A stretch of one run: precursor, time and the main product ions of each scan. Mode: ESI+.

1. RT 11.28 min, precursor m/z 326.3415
mass       intensity
326.3420   1000
314.2585   16
311.1183   16
293.2165   12
285.2830   14
261.9040   14
257.2673   56
256.2628   113
251.1298   11
213.1075   13
161.0936   16
144.1389   12
130.1219   33
75.0135    15

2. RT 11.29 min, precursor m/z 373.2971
mass       intensity
373.2971   1000
371.3279   82
371.2747   118
357.2058   138
243.2092   98
207.0415   85
205.0395   82
193.0076   108
191.0153   272
166.9876   111
160.0433   95
156.9548   98
123.0775   95
107.0874   115

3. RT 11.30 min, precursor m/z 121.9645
mass       intensity
121.9637   1000
120.0751   34
108.9288   35
80.0449    41

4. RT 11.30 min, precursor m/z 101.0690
mass       intensity
101.0685   1000
98.0061    51
88.9991    155

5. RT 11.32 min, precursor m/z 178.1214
mass       intensity
178.1213   1000
157.0139   68
146.9689   39
135.9255   31
121.0732   41
120.0554   48
119.0496   179
85.0354    41
74.9270    56

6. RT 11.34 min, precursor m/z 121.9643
mass       intensity
121.9647   1000
98.9451    30

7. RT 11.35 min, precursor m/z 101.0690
mass       intensity
101.0693   1000
98.1593    59
97.8763    47

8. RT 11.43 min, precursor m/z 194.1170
mass       intensity
194.1191   1000
165.1086   68
162.8485   42
153.9473   57
135.0417   175
134.9639   57
109.9573   57

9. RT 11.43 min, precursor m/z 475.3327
mass       intensity
475.3296   85
473.3000   263
259.1884   141
258.1853   1000
243.1609   40
242.1596   39
230.1558   39
229.1460   31
228.0894   31
215.1301   55

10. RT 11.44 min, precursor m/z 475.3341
mass       intensity
473.2997   171
259.1901   135
258.1855   1000
243.1598   61
242.1519   32
228.1393   61
216.1382   39
215.1282   47
200.1105   31

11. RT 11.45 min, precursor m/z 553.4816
mass       intensity
553.4842   1000
551.6588   93
550.6263   122
536.9951   63
447.3067   56
399.2771   56
397.4411   52
280.2666   69
278.2543   53
264.2601   51
261.2207   135
165.1279   56
95.0823    156
81.0663    70

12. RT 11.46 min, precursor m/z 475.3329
mass       intensity
475.3291   62
473.3012   116
259.1859   132
258.1856   1000
243.1624   44
242.1541   50
228.1407   41
216.1363   31
215.1309   47
214.1198   40
200.1081   40
188.1042   35

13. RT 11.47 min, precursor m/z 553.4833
mass       intensity
553.4789   1000
551.8914   83
551.4489   155
550.6157   140
550.4685   155
550.3602   87
545.8173   83
261.2227   81
243.2107   102
227.7629   115
177.1321   81
145.1035   81
109.0990   146
81.0665    98

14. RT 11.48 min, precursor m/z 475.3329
mass       intensity
473.2997   125
259.1878   106
258.1844   1000
243.1611   87
242.1564   51
215.1310   63

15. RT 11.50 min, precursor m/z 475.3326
mass       intensity
473.2996   190
259.1908   109
258.1856   1000
243.1561   37
242.1547   44
230.1565   39
229.1489   51
228.1367   90
216.1387   33
215.1304   51
214.1241   40
188.1040   31

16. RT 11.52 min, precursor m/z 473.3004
mass       intensity
473.3000   746
471.3636   144
471.3270   223
471.2674   108
429.2715   100
367.3108   85
310.2060   87
259.1852   285
258.1851   1000
255.1982   85
250.8681   95
215.1292   113
202.1236   156
189.1206   87

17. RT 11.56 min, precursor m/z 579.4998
mass       intensity
579.4993   1000
577.4385   53
577.3979   69
576.3719   91
558.4933   56
539.2836   84
495.2367   51
305.2504   63
261.2195   65
136.1188   56
121.1005   68
109.1006   111
82.0700    51
81.0685    135

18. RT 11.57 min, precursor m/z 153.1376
mass       intensity
153.1365   1000
136.0379   48
110.9114   55

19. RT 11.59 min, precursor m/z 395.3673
mass       intensity
393.2726   197
367.1833   160
275.2693   255
180.9803   154
162.1388   160
159.1175   372
145.1012   1000
144.9819   186
133.0970   229
131.0827   218
109.0992   165
108.0835   154
83.0843    170
81.0655    191

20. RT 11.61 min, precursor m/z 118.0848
mass       intensity
118.0848   1000
94.9390    29
76.9312    20

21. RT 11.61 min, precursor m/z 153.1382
mass       intensity
153.1379   1000
153.0952   134
152.0990   48
152.0766   77
151.9510   71

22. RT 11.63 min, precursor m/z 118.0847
mass       intensity
118.0853   1000
110.0543   98
76.9327    158
74.9349    85

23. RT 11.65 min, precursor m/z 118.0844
mass       intensity
118.0841   1000
117.9621   340
116.9704   66

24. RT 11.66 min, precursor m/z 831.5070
mass       intensity
813.4966   150
559.3492   106
542.3296   99
541.3255   150
348.2910   110
287.1844   562
274.1751   155
273.1701   1000
185.1149   210
184.0737   324
167.1051   768
125.0560   94
121.1007   88
107.0837   160

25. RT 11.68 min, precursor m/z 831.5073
mass       intensity
813.4937   152
670.6372   137
559.3506   165
542.3456   118
351.2172   105
288.1897   156
287.1832   542
274.1706   160
273.1705   1000
185.1151   187
184.0726   378
167.1052   694
125.0935   167
121.0995   171

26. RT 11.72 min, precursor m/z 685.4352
mass       intensity
685.4367   1000
683.5093   75
683.4797   42
682.4974   37
670.3815   41
619.4864   96
548.4987   94
427.3018   37
411.2625   50
292.3019   69
246.1145   37
217.1954   54
187.1079   45
165.0844   37

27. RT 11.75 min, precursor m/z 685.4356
mass       intensity
685.4369   1000
683.6187   17
683.5439   20
683.4899   39
683.4377   17
682.5604   26
588.4578   17
549.5170   19
548.5091   41
543.5153   17
347.2719   18
313.2751   29
166.1220   19
144.0670   27

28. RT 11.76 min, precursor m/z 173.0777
mass       intensity
173.0789   1000
153.9629   34
130.0575   206
130.0418   89
95.0180    132

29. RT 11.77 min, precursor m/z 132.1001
mass       intensity
132.0992   747
123.9625   137
121.9645   1000
116.9709   71
115.9617   52
114.0585   80
109.0173   71
86.0935    571
80.9397    49

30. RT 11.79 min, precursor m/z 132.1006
mass       intensity
132.1018   780
123.9850   38
123.9636   338
122.9692   71
121.9636   1000
120.0250   33
97.0076    31
88.9979    44
88.0049    49
86.0944    506
86.0489    31

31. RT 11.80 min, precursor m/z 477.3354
mass       intensity
477.3310   628
475.3141   632
474.3246   346
419.2476   150
416.2466   150
319.0418   248
217.1359   158
201.0517   239
184.0719   150
183.0403   1000
155.0083   611
98.9791    171
86.0913    175
81.0618    145

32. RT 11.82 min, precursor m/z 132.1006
mass       intensity
132.1015   444
123.9631   116
121.9657   1000
112.0165   39
111.0198   93
101.0069   37
98.0000    37
97.0082    42
87.1000    86
86.0939    282

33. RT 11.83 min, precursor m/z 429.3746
mass       intensity
429.3724   1000
427.3641   66
427.2985   114
411.3653   46
395.2559   47
201.1670   64
188.0288   56
174.1002   56
149.1431   44
148.9720   63
121.1023   67
97.0980    47
95.0821    58
86.0959    52

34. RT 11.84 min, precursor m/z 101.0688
mass       intensity
101.0686   1000
98.0054    82
88.9951    80
85.0258    62

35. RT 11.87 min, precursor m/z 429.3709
mass       intensity
429.3741   1000
427.3125   213
411.3630   110
395.3726   51
352.6746   63
342.7722   52
211.1492   64
187.0883   54
163.1061   107
142.1035   56
139.1445   56
111.1105   51
97.0142    56
81.0695    88

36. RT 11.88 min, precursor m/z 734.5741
mass       intensity
734.5750   295
732.5543   135
573.5307   472
572.5272   1000
555.5211   159
554.5154   334
537.5037   92
536.5084   147
506.4896   69
300.2908   116
282.2813   317
265.2599   128
264.2692   231
184.0726   713

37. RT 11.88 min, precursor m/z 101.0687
mass       intensity
101.0686   1000
98.0064    87
89.0003    159

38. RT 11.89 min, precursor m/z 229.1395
mass       intensity
229.1418   1000
213.1127   111
203.9450   92
199.9864   150
189.1111   106
186.9788   101
184.8908   111
172.0890   53
160.0854   111
140.0818   155
119.9745   169
101.9649   53
100.0367   111

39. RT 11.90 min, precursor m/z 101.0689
mass       intensity
101.0680   1000
98.0044    108
88.0019    55
84.9916    44

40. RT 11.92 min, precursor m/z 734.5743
mass       intensity
734.5781   234
732.5526   128
574.5326   79
573.5300   258
572.5273   948
555.5192   256
554.5163   396
536.5065   128
300.2962   103
283.2815   84
282.2787   495
264.2691   277
184.0736   1000
125.0006   94

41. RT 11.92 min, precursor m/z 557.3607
mass       intensity
557.3644   1000
555.4129   97
554.5128   45
433.2354   44
421.2236   56
420.2226   121
419.2185   209
418.2328   49
377.1678   110
352.1634   81
351.1567   82
328.2356   42
284.1046   52
269.0789   43

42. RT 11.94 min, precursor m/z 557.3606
mass       intensity
557.3585   1000
499.3224   41
489.2879   48
421.2300   62
421.1704   44
420.2296   90
419.2197   181
403.1838   49
378.1808   43
377.1727   40
351.1507   65
350.1521   36
349.1736   42
349.1435   52

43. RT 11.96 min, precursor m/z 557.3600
mass       intensity
557.3596   1000
489.2964   74
421.2304   83
420.2254   176
419.2202   402
400.2585   74
352.1429   80
345.2103   76
297.1029   96
293.0810   71
264.2558   78
262.2426   78
215.0728   67
184.0814   80

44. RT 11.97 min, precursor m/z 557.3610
mass       intensity
557.3563   1000
555.2527   101
554.4951   56
460.4232   56
454.6704   53
429.2723   61
428.2919   93
420.2265   142
419.2205   202
351.1562   70
255.0969   59
215.1852   56
215.0727   56
125.0220   58

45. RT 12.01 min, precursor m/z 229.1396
mass       intensity
229.1401   1000
205.9921   57
200.9696   77
195.1430   96
191.1332   65
190.0826   107
189.0995   54
188.1172   115
186.9857   165
165.0072   111
163.9615   88
150.0672   80
147.0951   69
109.9281   77

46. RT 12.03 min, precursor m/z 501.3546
mass       intensity
501.3510   1000
499.3174   207
498.4999   72
493.9824   48
483.2603   62
481.1869   63
467.4196   63
406.1715   50
403.3233   84
375.2896   75
353.2861   48
300.2898   58
138.0518   50
86.0925    63

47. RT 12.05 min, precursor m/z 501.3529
mass       intensity
501.3548   1000
499.4899   125
499.4485   72
499.3519   81
499.3114   157
498.4979   60
497.1062   58
393.3283   63
315.0782   60
307.2665   65
300.2970   190
282.2787   78
149.0083   56
109.0995   58

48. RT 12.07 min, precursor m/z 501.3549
mass       intensity
501.3616   1000
499.4977   159
499.3106   95
498.4893   99
498.4075   74
464.8228   62
375.2849   90
319.2702   95
209.1039   60
186.0111   60
177.0482   60
163.0976   85
130.9605   67
87.0452    74

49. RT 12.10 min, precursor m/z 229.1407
mass       intensity
229.1395   1000
212.1155   96
211.1240   60
186.9862   121
184.8915   96
165.9644   93
163.9555   110
161.0876   89
153.9951   107
150.0684   85
147.9515   85
145.9567   71
119.9775   125
115.0724   82

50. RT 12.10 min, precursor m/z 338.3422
mass       intensity
338.3437   1000
321.3173   188
303.3000   150
277.2162   136
249.7528   131
235.1334   113
227.2060   127
163.9875   113
138.1356   108
123.0877   221
121.0951   141
107.8712   108
96.0870    127
83.0836    235

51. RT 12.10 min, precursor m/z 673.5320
mass       intensity
671.4291   124
671.3533   109
638.5212   100
637.5271   97
393.2569   118
358.2793   226
357.2815   1000
339.2682   229
281.2432   170
275.1985   115
263.2469   179
261.1889   147
247.1674   95
127.0736   104

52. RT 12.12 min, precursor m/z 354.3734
mass       intensity
354.3741   1000
342.2068   32
339.7540   35
314.1189   20
308.8976   29
285.2957   20
284.2932   187
230.0192   20
199.1671   20
168.1770   21
163.0040   25
149.1270   46
144.1364   33
119.0793   26

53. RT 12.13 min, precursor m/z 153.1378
mass       intensity
153.1384   1000
113.0701   38

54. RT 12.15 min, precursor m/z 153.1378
mass       intensity
153.1364   1000
112.0465   39
111.0538   58

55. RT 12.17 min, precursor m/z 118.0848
mass       intensity
118.0845   1000
98.9318    98
94.9427    126

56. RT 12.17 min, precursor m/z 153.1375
mass       intensity
153.1387   1000
139.0239   25
137.0981   40
131.9506   35
113.0721   35

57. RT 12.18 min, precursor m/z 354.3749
mass       intensity
354.3752   1000
352.6627   50
335.7394   44
332.9179   41
284.3221   54
284.2957   113
230.1339   44
229.1508   41
175.0383   54
159.0933   39
150.9714   57
148.8229   70
109.0995   46
81.0686    59

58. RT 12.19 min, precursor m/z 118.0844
mass       intensity
118.0837   1000
107.0130   121
76.0380    84
75.9367    81

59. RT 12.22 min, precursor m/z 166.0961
mass       intensity
166.0977   1000
156.9777   49
150.0649   66
149.1099   92
148.0832   99
142.9551   92
125.0828   129
124.0835   396
123.0899   86
120.0735   56
115.9643   73

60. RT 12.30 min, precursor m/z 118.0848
mass       intensity
118.0842   1000
76.9307    103

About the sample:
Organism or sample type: Mus musculus
Instrument: maXis
Preparation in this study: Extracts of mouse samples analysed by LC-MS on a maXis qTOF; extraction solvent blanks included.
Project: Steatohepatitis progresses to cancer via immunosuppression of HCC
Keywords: HCC, NAFLD, NASH
Repository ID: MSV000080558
